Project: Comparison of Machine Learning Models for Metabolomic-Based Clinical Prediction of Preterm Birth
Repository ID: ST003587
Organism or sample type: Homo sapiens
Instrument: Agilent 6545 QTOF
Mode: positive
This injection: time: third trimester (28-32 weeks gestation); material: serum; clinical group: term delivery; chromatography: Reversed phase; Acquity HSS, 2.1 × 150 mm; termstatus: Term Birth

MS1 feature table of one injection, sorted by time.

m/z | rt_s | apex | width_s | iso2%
162.905 | 862 | 4.4e2 | 18 | -
146.980 | 862 | 2.4e3 | 100 | -
436.341 | 863 | 8.5e2 | 5 | -
413.265 | 864 | 2.0e3 | 5 | -
393.297 | 867 | 1.2e3 | 5 | -
607.251 | 872 | 5.4e2 | 4 | -
586.272 | 873 | 1.2e3 | 6 | -
299.139 | 873 | 7.6e2 | 6 | -
584.262 | 873 | 8.4e2 | 5 | -
629.232 | 873 | 7.9e2 | 5 | -
284.115 | 873 | 7.1e2 | 5 | -
254.247 | 873 | 4.5e2 | 38 | -
388.211 | 873 | 4.2e2 | 15 | -
338.341 | 880 | 1.9e3 | 7 | -
86.941 | 882 | 5.2e2 | 14 | -
642.564 | 882 | 4.8e2 | 6 | -
141.983 | 883 | 1.4e3 | 14 | -
113.947 | 883 | 6.9e2 | 13 | -
57.934 | 883 | 5.7e2 | 11 | -
144.962 | 883 | 4.4e2 | 14 | -
84.946 | 883 | 1.2e3 | 14 | -
252.973 | 883 | 5.6e2 | 20 | -
71.990 | 883 | 4.8e2 | 9 | -
128.963 | 884 | 9.2e2 | 15 | -
102.954 | 884 | 5.9e2 | 12 | -
85.941 | 884 | 2.1e3 | 14 | -
78.999 | 884 | 7.1e2 | 11 | -
112.018 | 884 | 4.7e2 | 12 | -
133.930 | 885 | 1.1e3 | 11 | -
117.959 | 885 | 1.0e3 | 13 | -
188.979 | 885 | 9.5e2 | 17 | -
87.936 | 885 | 8.9e2 | 14 | -
116.972 | 885 | 6.3e2 | 12 | -
125.972 | 885 | 5.4e2 | 15 | -
114.956 | 885 | 2.8e3 | 14 | -
115.964 | 885 | 2.5e3 | 13 | -
142.991 | 885 | 1.5e3 | 14 | -
147.952 | 885 | 5.8e2 | 18 | -
203.971 | 885 | 1.9e3 | 12 | -
101.964 | 885 | 1.8e3 | 15 | -
